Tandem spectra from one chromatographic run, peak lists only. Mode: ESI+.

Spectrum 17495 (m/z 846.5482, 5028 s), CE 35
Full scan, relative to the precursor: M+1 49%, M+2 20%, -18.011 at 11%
[498.4044,7] / [568.4345,5] / [676.7406,5] / [706.6290,6] / [715.4431,9] / [728.6517,27] / [753.7412,7] / [769.7020,13] / [770.5228,7] / [798.5972,6] / [799.6523,100] / [800.6163,31] / [802.1520,5] / [806.3129,10] / [810.8282,15] / [812.4845,5] / [827.9023,26] / [828.6585,78]

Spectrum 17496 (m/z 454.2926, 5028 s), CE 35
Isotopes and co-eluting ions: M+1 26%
[313.2988,100] / [314.3129,75] / [436.2568,8] / [437.2959,7]

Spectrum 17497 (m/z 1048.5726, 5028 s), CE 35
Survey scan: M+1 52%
[587.5416,28] / [594.6243,24] / [707.6497,100] / [708.5897,36] / [721.6748,20] / [723.6308,25] / [747.5992,22] / [802.7755,77] / [803.6111,98] / [838.0891,23] / [859.4882,35] / [909.0026,52] / [934.7601,28] / [958.2886,22] / [986.7850,23] / [1014.0122,32] / [1021.0415,24] / [1030.6329,88]

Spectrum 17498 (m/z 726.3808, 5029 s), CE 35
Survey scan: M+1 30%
[237.2027,4] / [335.3303,31] / [373.3726,6] / [464.5594,7] / [481.9364,5] / [559.3298,20] / [567.1499,4] / [577.0707,100] / [585.5674,4] / [594.3289,6] / [595.1669,15] / [620.2275,10] / [648.2176,6] / [654.5911,4] / [678.7651,6] / [681.2686,4] / [707.6553,27] / [708.5883,5]

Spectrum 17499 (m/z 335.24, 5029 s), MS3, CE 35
[129.0378,6] / [145.1515,6] / [147.1442,5] / [159.1867,5] / [162.9939,5] / [173.0533,18] / [174.9683,6] / [187.2530,5] / [211.2091,6] / [213.0597,7] / [223.2528,6] / [243.2669,31] / [261.1136,38] / [281.1317,6] / [291.4007,12] / [299.3061,22] / [305.3465,5] / [317.2215,100]

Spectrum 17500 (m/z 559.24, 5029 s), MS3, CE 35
[299.6008,15] / [317.2565,17] / [335.1677,100] / [444.6241,6] / [499.5703,32]

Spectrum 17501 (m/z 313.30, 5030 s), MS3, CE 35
[108.9158,12] / [117.1624,13] / [121.2133,5] / [123.1849,13] / [137.1866,7] / [239.1338,39] / [257.3047,100] / [297.6520,4]

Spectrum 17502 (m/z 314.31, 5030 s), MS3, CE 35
[94.9289,17] / [96.9598,9] / [111.8331,9] / [137.0605,8] / [149.1555,5] / [152.0305,10] / [185.7391,4] / [188.2106,12] / [198.0380,8] / [202.2415,6] / [258.2051,100]

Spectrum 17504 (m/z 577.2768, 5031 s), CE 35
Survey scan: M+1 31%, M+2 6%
[243.2672,11] / [261.2089,14] / [299.2009,4] / [317.2474,24] / [335.2833,100] / [336.2868,16] / [415.2575,24] / [423.3727,5] / [559.2670,76] / [560.3609,18]

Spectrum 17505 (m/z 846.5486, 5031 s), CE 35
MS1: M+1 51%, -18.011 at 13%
[537.1664,11] / [568.4501,8] / [616.4827,10] / [630.4722,8] / [707.5329,11] / [728.3314,21] / [746.4551,12] / [756.5673,9] / [771.0276,10] / [793.7623,15] / [798.5532,10] / [799.6879,100] / [800.6486,63] / [810.4341,23] / [811.4603,28] / [812.5042,11] / [827.6314,33] / [828.6163,99]

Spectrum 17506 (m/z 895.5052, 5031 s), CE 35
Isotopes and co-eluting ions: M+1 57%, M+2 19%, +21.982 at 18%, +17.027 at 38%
[539.9802,23] / [596.4260,31] / [598.5027,28] / [612.6462,27] / [628.3256,44] / [650.0737,77] / [651.6680,41] / [711.8652,27] / [730.3112,36] / [736.1826,41] / [738.4968,81] / [752.4208,34] / [763.4332,49] / [849.5903,64] / [859.0447,22] / [867.4703,37] / [876.6142,34] / [877.7343,100]

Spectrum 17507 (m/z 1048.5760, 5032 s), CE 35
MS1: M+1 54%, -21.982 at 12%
[414.9177,21] / [464.5161,27] / [561.9692,47] / [600.3751,33] / [647.0164,29] / [707.2451,71] / [743.6248,21] / [803.8619,45] / [818.6140,36] / [866.4879,33] / [878.3488,40] / [888.5524,44] / [950.8398,21] / [959.6022,100] / [963.8530,25] / [1019.7666,27] / [1029.8950,38] / [1030.8279,48]

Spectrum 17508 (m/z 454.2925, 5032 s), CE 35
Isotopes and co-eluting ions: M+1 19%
[313.2742,80] / [314.2957,100] / [436.2780,11] / [437.2386,15]

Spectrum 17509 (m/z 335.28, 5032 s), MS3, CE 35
[133.2359,7] / [137.1178,9] / [144.9168,13] / [146.9551,8] / [149.0969,9] / [161.3215,6] / [165.1129,25] / [199.0699,10] / [205.2819,15] / [237.5256,6] / [243.1621,14] / [245.2139,8] / [261.2470,92] / [287.5099,7] / [291.4393,14] / [293.2151,15] / [299.4482,44] / [317.3892,100]

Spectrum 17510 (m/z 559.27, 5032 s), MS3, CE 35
[209.1628,5] / [243.3740,12] / [261.2411,17] / [295.5201,6] / [305.2147,5] / [317.4139,7] / [335.3910,100]

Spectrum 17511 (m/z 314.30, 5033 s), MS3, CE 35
[90.9756,15] / [94.9968,36] / [95.9846,16] / [97.1284,10] / [109.1785,26] / [123.2080,27] / [124.8250,8] / [137.1689,11] / [138.0733,10] / [138.8552,9] / [152.0016,9] / [187.1815,8] / [199.1428,10] / [216.0246,10] / [222.3399,7] / [240.0783,100] / [257.5051,29] / [258.2391,94]

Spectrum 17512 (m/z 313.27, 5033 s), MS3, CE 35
[94.8353,41] / [108.9744,29] / [111.3788,19] / [123.0149,15] / [136.9046,30] / [138.6057,16] / [142.9325,55] / [218.8671,22] / [221.3403,17] / [239.1385,100] / [257.3749,70]

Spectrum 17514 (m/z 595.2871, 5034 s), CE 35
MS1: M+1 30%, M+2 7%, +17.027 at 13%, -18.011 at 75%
[243.2845,4] / [261.2125,5] / [335.3329,44] / [423.3117,5] / [463.3806,5] / [545.5188,5] / [559.3043,18] / [576.7278,19] / [577.3690,100]

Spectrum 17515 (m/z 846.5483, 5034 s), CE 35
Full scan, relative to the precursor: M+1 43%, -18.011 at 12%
[590.3349,13] / [614.6144,18] / [644.3648,13] / [674.5842,17] / [688.6138,21] / [715.7108,15] / [728.4765,81] / [731.0776,22] / [753.5651,21] / [764.7560,23] / [773.5489,22] / [778.4774,27] / [799.5369,91] / [800.5425,67] / [810.6626,54] / [812.1738,14] / [827.5482,64] / [828.5298,100]

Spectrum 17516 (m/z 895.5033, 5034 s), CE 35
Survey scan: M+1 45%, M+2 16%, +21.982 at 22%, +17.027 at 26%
[471.4847,24] / [502.5613,24] / [553.6399,45] / [577.1754,59] / [617.1904,16] / [663.5189,14] / [691.6331,15] / [764.8602,12] / [813.4362,14] / [850.4847,100] / [859.6964,39] / [877.3965,38] / [878.3200,93]

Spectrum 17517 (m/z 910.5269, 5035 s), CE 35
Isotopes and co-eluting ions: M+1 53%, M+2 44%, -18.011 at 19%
[425.3021,21] / [566.4332,19] / [633.3427,13] / [638.4306,14] / [708.5488,15] / [720.5505,16] / [722.3284,54] / [758.4457,15] / [762.6867,12] / [768.3182,19] / [792.7121,15] / [793.6581,14] / [810.4995,20] / [863.6625,14] / [874.8679,13] / [876.5495,32] / [892.5545,100] / [893.2489,14]

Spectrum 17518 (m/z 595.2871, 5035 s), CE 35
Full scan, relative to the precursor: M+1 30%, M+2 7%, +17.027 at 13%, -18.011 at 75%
[208.9632,12] / [322.2015,10] / [457.3901,18] / [481.6578,18] / [490.5122,14] / [498.9803,14] / [506.1113,12] / [510.8817,11] / [544.7729,11] / [560.3356,18] / [578.8150,98] / [579.4582,100] / [580.2666,12] / [581.0406,23] / [582.1199,30] / [584.4444,11] / [587.7925,17] / [589.3162,11]

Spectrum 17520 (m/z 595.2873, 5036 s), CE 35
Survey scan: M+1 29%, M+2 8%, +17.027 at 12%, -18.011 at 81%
[335.3421,46] / [379.1168,5] / [463.5276,6] / [471.7272,4] / [505.5731,5] / [511.7161,5] / [521.2289,11] / [524.4221,6] / [559.1439,10] / [563.5072,4] / [576.7834,38] / [577.3875,100]

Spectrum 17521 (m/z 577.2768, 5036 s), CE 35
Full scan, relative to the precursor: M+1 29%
[243.2397,12] / [261.2101,9] / [317.3023,24] / [335.2864,89] / [415.3049,17] / [559.2705,100]

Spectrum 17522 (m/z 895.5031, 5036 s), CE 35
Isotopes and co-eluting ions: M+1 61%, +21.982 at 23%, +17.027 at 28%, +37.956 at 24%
[267.8380,12] / [517.3040,41] / [657.8874,57] / [765.5297,49] / [819.8215,51] / [836.8597,19] / [865.7884,18] / [877.8674,100]

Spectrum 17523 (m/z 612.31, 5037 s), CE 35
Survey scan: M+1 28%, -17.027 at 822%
[292.0388,16] / [312.9327,25] / [330.1552,21] / [356.9702,20] / [427.3171,56] / [458.5166,16] / [484.3986,19] / [494.9415,29] / [498.5162,36] / [523.2242,25] / [541.4085,24] / [550.4258,35] / [564.4164,20] / [589.5273,38] / [593.5787,50] / [594.5908,100] / [595.3067,63] / [600.8754,58]

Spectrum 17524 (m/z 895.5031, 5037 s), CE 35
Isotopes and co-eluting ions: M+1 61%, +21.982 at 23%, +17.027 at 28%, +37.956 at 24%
[391.9940,27] / [402.3925,35] / [424.1281,17] / [509.3235,80] / [584.1699,61] / [595.2845,53] / [638.7048,16] / [646.8751,17] / [670.4649,40] / [738.1905,15] / [756.7961,100] / [757.6371,21] / [840.6371,36] / [844.7020,71] / [849.0731,91] / [877.7598,58] / [878.7280,39]

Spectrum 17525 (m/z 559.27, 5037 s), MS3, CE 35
[243.2523,5] / [299.1005,5] / [317.4296,12] / [335.4131,100]

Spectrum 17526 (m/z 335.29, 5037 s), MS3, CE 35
[107.1512,5] / [121.1958,8] / [135.1314,5] / [145.2362,17] / [149.0175,8] / [161.1457,17] / [173.0634,26] / [197.2672,10] / [211.4156,7] / [221.0435,8] / [237.5339,6] / [241.5656,7] / [243.2053,61] / [261.3056,33] / [277.4012,13] / [279.1200,8] / [299.2797,16] / [317.3569,100]

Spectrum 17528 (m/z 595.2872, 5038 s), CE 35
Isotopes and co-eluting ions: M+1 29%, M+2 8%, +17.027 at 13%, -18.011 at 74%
[243.1812,7] / [275.3194,4] / [277.3358,8] / [284.0808,4] / [317.2252,7] / [335.2610,55] / [350.1047,5] / [423.4188,5] / [447.2455,5] / [491.7100,5] / [503.2411,9] / [518.0219,5] / [521.2975,4] / [535.4237,5] / [559.3554,20] / [576.7123,20] / [577.3968,100]

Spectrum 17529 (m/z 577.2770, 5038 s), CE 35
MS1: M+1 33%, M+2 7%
[243.2089,10] / [261.2947,9] / [317.3167,23] / [335.3173,92] / [415.3505,14] / [423.1757,5] / [559.2768,100]

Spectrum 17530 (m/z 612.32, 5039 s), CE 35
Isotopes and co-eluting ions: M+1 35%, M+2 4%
[354.0733,14] / [401.2914,19] / [416.3260,24] / [435.1248,19] / [465.5204,27] / [515.9352,21] / [518.7475,23] / [522.3568,17] / [537.6011,13] / [540.1800,22] / [551.3729,17] / [568.3331,30] / [576.5009,19] / [593.9581,41] / [594.9659,100] / [595.9488,23] / [599.9172,26] / [602.4460,24]

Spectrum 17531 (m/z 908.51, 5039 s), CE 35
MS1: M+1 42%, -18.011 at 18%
[329.3121,19] / [538.6498,38] / [650.2584,13] / [662.7139,28] / [706.2707,17] / [720.0745,30] / [730.3575,30] / [744.7869,51] / [785.9498,100] / [789.5786,28] / [790.5999,22] / [808.3292,50] / [816.8469,27] / [836.5858,16] / [845.3669,25] / [862.5112,29] / [872.6708,23] / [890.1354,65]

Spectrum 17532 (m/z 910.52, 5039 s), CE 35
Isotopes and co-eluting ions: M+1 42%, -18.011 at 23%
[310.0778,22] / [397.2139,23] / [566.4151,24] / [621.5112,30] / [676.2409,25] / [722.3305,25] / [764.4266,29] / [774.4976,28] / [791.5526,20] / [796.8316,31] / [810.9854,50] / [846.4437,22] / [853.4467,31] / [861.6348,27] / [868.0792,25] / [876.4467,39] / [891.6260,67] / [892.5759,100]

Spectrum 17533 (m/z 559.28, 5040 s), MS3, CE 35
[243.0264,6] / [299.2686,4] / [317.2972,14] / [335.3620,100]

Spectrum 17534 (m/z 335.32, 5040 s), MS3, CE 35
[145.1042,9] / [161.2542,14] / [173.2206,12] / [175.0471,8] / [177.2139,6] / [185.2143,9] / [187.0813,11] / [215.2057,7] / [233.2099,6] / [243.1868,36] / [245.2440,5] / [261.2402,50] / [277.3765,5] / [279.3658,6] / [291.2758,9] / [299.3314,22] / [305.5128,7] / [317.3719,100]

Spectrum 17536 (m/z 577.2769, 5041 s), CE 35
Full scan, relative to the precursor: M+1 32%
[243.1555,11] / [261.2360,8] / [317.2330,13] / [335.2897,100] / [415.2688,16] / [559.2394,94]

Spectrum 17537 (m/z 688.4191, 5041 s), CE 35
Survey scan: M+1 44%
[268.7665,30] / [357.2795,23] / [423.8400,22] / [444.4316,24] / [447.1627,20] / [465.3391,35] / [505.4336,21] / [516.5541,30] / [530.3525,20] / [539.6804,27] / [554.0543,38] / [563.4426,22] / [615.8732,46] / [619.4457,48] / [628.4581,29] / [653.6785,35] / [670.5864,100] / [679.1116,27]

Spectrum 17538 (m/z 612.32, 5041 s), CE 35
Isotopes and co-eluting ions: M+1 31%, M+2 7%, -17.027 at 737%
[241.2704,33] / [278.2480,52] / [369.1946,23] / [415.3021,28] / [429.1870,44] / [473.3924,21] / [483.3112,30] / [510.4016,61] / [540.6051,79] / [554.2365,21] / [566.4788,18] / [568.2021,37] / [588.3952,82] / [594.5025,100] / [595.3863,83] / [599.7460,60]

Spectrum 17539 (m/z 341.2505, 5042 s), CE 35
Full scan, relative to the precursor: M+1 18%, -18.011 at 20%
[217.1547,5] / [247.2768,4] / [323.3540,100]

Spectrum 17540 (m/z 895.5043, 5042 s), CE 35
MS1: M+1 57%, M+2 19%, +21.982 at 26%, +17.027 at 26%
[337.3759,27] / [482.3825,24] / [485.1501,26] / [537.2989,42] / [543.4568,56] / [626.5804,59] / [658.1139,42] / [727.4149,26] / [747.3011,25] / [794.9341,71] / [802.9598,96] / [832.3873,38] / [837.4727,24] / [852.7690,35] / [862.3887,71] / [868.3607,50] / [877.6569,69] / [878.7779,100]

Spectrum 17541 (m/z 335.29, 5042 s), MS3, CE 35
[137.0950,4] / [147.0457,7] / [151.1020,5] / [163.2438,7] / [173.1782,11] / [177.1085,7] / [231.2159,11] / [243.2548,16] / [261.0636,18] / [275.2100,4] / [305.2365,6] / [317.3275,100]

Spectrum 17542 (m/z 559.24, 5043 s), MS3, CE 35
[225.1877,5] / [261.3544,9] / [317.1866,8] / [335.2820,100] / [415.4066,6]

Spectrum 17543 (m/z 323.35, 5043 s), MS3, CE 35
[105.0578,12] / [121.1509,9] / [135.0544,10] / [148.9402,27] / [157.0022,10] / [162.9969,12] / [165.0072,18] / [166.9169,8] / [169.0562,23] / [183.1010,34] / [197.0597,21] / [212.8817,10] / [245.3440,24] / [247.3903,53] / [255.3557,12] / [281.1418,14] / [287.3481,17] / [305.2560,100]

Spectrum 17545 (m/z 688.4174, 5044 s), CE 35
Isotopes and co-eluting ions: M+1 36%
[264.3075,19] / [412.2035,20] / [457.6755,36] / [472.3340,14] / [507.4933,33] / [516.3344,32] / [520.2993,18] / [530.6966,14] / [534.3051,13] / [543.5173,24] / [571.2392,19] / [613.3215,16] / [627.6257,28] / [647.5934,43] / [656.2584,13] / [670.1502,100] / [670.9544,36] / [671.6389,29]

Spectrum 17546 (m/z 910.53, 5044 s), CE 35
[254.2439,28] / [467.4666,31] / [536.3123,38] / [564.7582,30] / [620.3621,55] / [630.9433,24] / [736.4550,32] / [764.5666,25] / [776.2591,28] / [778.4622,25] / [780.5797,36] / [781.2982,34] / [811.2714,46] / [811.9174,32] / [866.4810,65] / [876.5098,100] / [892.4603,71] / [893.0618,55]

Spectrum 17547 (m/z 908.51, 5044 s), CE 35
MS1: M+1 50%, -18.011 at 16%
[284.1182,57] / [566.5193,12] / [664.3658,29] / [702.5386,88] / [745.0588,100] / [778.6852,23] / [786.9565,8] / [796.4449,12] / [874.8338,27] / [889.6958,19] / [890.6005,37]

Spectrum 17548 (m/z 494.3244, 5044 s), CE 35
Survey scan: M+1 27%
[183.9711,14] / [329.2521,4] / [476.3940,100]

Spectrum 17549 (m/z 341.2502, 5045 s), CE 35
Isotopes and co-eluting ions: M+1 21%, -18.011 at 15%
[217.0215,6] / [305.3228,4] / [323.2636,100]

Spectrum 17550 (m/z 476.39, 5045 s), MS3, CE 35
[417.3027,100]

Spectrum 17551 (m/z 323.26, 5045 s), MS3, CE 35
[124.8559,23] / [131.0593,16] / [149.2888,10] / [169.1078,45] / [171.1634,9] / [183.0995,77] / [195.1881,20] / [197.0376,55] / [245.3647,45] / [247.0413,40] / [249.1166,14] / [256.9838,7] / [265.0146,9] / [269.2218,10] / [277.2228,7] / [295.2800,31] / [303.5965,13] / [305.2694,100]

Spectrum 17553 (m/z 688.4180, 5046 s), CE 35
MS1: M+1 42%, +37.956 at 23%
[381.3536,14] / [394.3989,29] / [399.2792,21] / [444.4886,16] / [516.2988,33] / [540.0658,55] / [545.7565,31] / [556.0370,27] / [564.5463,30] / [567.4084,89] / [580.6764,29] / [600.8192,15] / [609.0673,100] / [642.2239,25] / [655.9283,34] / [657.3528,19] / [669.6101,54] / [670.5107,16]

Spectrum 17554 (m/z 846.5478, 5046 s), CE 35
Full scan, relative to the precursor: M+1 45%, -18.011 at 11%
[256.2604,15] / [587.6174,10] / [673.4748,7] / [677.5958,16] / [728.8170,7] / [729.8204,12] / [733.4516,13] / [747.7144,10] / [757.4727,15] / [758.7263,5] / [778.4329,17] / [779.4057,12] / [795.6447,7] / [800.8322,32] / [801.6075,10] / [804.8558,22] / [829.4056,100] / [830.7717,25]

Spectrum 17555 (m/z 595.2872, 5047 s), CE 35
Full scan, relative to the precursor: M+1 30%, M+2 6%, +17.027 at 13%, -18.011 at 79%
[244.0150,24] / [252.1010,6] / [353.3304,8] / [369.1999,9] / [373.2515,10] / [406.8748,7] / [469.4333,6] / [482.5135,6] / [510.7363,8] / [512.6122,18] / [550.6151,28] / [555.3484,8] / [577.9970,100] / [578.6084,8] / [579.5225,8] / [580.9536,6] / [584.6646,11] / [587.0557,16]

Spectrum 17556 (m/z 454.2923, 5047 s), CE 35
[313.2630,100] / [436.1940,60] / [444.9330,5]

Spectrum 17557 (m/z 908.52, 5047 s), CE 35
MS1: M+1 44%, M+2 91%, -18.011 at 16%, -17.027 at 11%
[598.3713,92] / [702.4351,31] / [732.4236,100] / [817.6794,19] / [839.5060,24] / [872.4835,52] / [874.7447,23] / [890.6105,88]

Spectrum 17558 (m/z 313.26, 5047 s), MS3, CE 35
[94.9142,11] / [109.0534,14] / [110.7915,7] / [122.9139,8] / [135.1119,7] / [137.0275,21] / [150.7321,11] / [167.3077,11] / [239.3151,23] / [257.2106,100]

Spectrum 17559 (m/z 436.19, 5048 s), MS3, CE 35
[184.9914,4] / [324.2968,6] / [393.2426,100] / [418.4944,16]

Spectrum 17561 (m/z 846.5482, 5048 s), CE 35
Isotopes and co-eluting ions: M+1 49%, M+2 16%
[585.9949,20] / [586.8043,19] / [596.3452,28] / [616.1447,25] / [665.3065,20] / [678.9332,22] / [729.2133,62] / [764.5002,29] / [781.8317,57] / [799.1161,23] / [800.6609,77] / [801.5633,35] / [810.6124,45] / [811.7335,41] / [813.4339,20] / [828.4451,36] / [829.6000,100] / [832.0880,55]

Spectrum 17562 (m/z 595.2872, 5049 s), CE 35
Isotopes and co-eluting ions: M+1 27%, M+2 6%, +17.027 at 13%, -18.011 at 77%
[211.8989,19] / [317.3313,24] / [335.2837,40] / [336.2856,45] / [352.1214,20] / [359.2706,23] / [426.4202,22] / [451.2454,28] / [503.3220,26] / [542.4576,20] / [550.2755,34] / [559.5372,26] / [560.3204,43] / [566.0363,23] / [577.3948,53] / [578.4092,100] / [581.6849,44] / [586.5258,55]

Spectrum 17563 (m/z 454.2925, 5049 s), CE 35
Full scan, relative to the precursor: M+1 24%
[313.3799,100] / [436.1984,48]

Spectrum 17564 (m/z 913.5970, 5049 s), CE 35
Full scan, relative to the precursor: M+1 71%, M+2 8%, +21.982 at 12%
[320.3336,31] / [505.1120,39] / [556.0688,21] / [570.4672,27] / [572.3897,21] / [613.4537,33] / [615.6207,20] / [631.3137,27] / [653.3747,23] / [665.5021,25] / [725.2671,34] / [750.1149,95] / [763.9672,35] / [782.4495,24] / [811.5336,36] / [885.4604,23] / [895.3085,100] / [896.1951,22]

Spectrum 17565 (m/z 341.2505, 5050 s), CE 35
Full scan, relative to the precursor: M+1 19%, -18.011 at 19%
[247.2789,5] / [323.2848,100]

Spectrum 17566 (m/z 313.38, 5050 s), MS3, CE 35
[95.0842,100] / [108.9580,16] / [123.1137,14] / [137.1731,29] / [151.1990,23] / [239.1049,29] / [257.4621,97]

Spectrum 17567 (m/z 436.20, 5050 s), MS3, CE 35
[164.3269,18] / [199.0849,7] / [313.5524,24] / [323.2279,4] / [348.4078,11] / [393.2659,100] / [407.2303,10] / [418.6410,7]

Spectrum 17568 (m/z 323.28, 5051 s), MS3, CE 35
[118.7765,11] / [133.1826,8] / [135.1004,8] / [147.1783,8] / [155.0666,10] / [169.1469,25] / [171.0765,10] / [183.0957,45] / [197.2155,34] / [227.0224,8] / [241.2971,11] / [245.2101,30] / [247.3527,42] / [267.3196,9] / [281.1765,9] / [287.2487,15] / [295.3928,21] / [305.3534,100]

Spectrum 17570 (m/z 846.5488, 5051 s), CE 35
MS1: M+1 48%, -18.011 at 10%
[511.0974,17] / [585.4785,15] / [612.8896,12] / [620.9326,11] / [643.8031,18] / [720.8084,17] / [728.7377,13] / [748.5101,14] / [751.5845,42] / [792.6259,11] / [793.5493,20] / [797.5967,11] / [800.6495,26] / [801.5758,24] / [811.3442,29] / [812.0550,19] / [828.4273,14] / [829.6911,100]

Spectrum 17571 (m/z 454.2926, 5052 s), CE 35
[313.3168,100] / [436.2905,96]

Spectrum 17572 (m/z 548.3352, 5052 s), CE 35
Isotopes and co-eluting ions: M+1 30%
[211.9878,28] / [337.3683,100] / [530.3068,16] / [538.7579,10]

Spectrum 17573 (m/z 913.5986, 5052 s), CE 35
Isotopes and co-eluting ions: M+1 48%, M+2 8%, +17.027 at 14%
[427.2155,21] / [454.7336,52] / [515.4888,43] / [557.6871,36] / [568.4919,31] / [571.3565,46] / [576.6801,91] / [623.6252,31] / [653.4507,20] / [667.4131,41] / [752.7034,30] / [799.6440,60] / [851.6416,30] / [853.3922,100] / [860.1042,41] / [868.5975,46] / [869.8605,71] / [878.6694,53]

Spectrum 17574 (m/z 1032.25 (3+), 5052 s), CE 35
[1821.2014,18] / [1908.1571,7] / [1922.9045,7] / [1943.0492,13] / [1945.9110,30] / [1953.1169,58] / [1954.2765,100] / [1960.4965,10] / [1962.2048,18] / [1964.2532,9] / [1981.3915,79] / [1983.9573,78] / [1985.1847,65] / [1987.7399,36] / [1988.8063,20] / [1993.1044,68] / [1997.6848,18] / [1999.2463,13]

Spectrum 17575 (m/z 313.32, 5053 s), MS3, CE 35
[95.1364,14] / [98.8685,15] / [109.1530,13] / [117.1264,5] / [123.0319,44] / [125.0421,22] / [137.1218,34] / [165.1984,7] / [173.2872,10] / [186.9796,15] / [204.6059,5] / [219.4406,6] / [239.1310,59] / [257.2294,100]

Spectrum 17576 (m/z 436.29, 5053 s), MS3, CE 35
[337.3408,24] / [339.1023,8] / [348.9761,8] / [393.2602,100] / [418.7325,11]

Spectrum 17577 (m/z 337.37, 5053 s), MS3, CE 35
[106.8821,40] / [111.1290,29] / [118.9843,23] / [121.0822,84] / [125.1472,40] / [130.9999,31] / [136.8928,33] / [139.1407,27] / [141.1478,22] / [146.9221,27] / [149.0787,93] / [150.9794,52] / [189.1059,53] / [191.3123,100] / [263.3520,48] / [301.0379,65] / [319.3069,24]

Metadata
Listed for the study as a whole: food metagenome, blank sample
Instrument: LTQ-FT (Thermo Fisher Scientific)
Sample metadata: food: Natto; organism: food metagenome
Data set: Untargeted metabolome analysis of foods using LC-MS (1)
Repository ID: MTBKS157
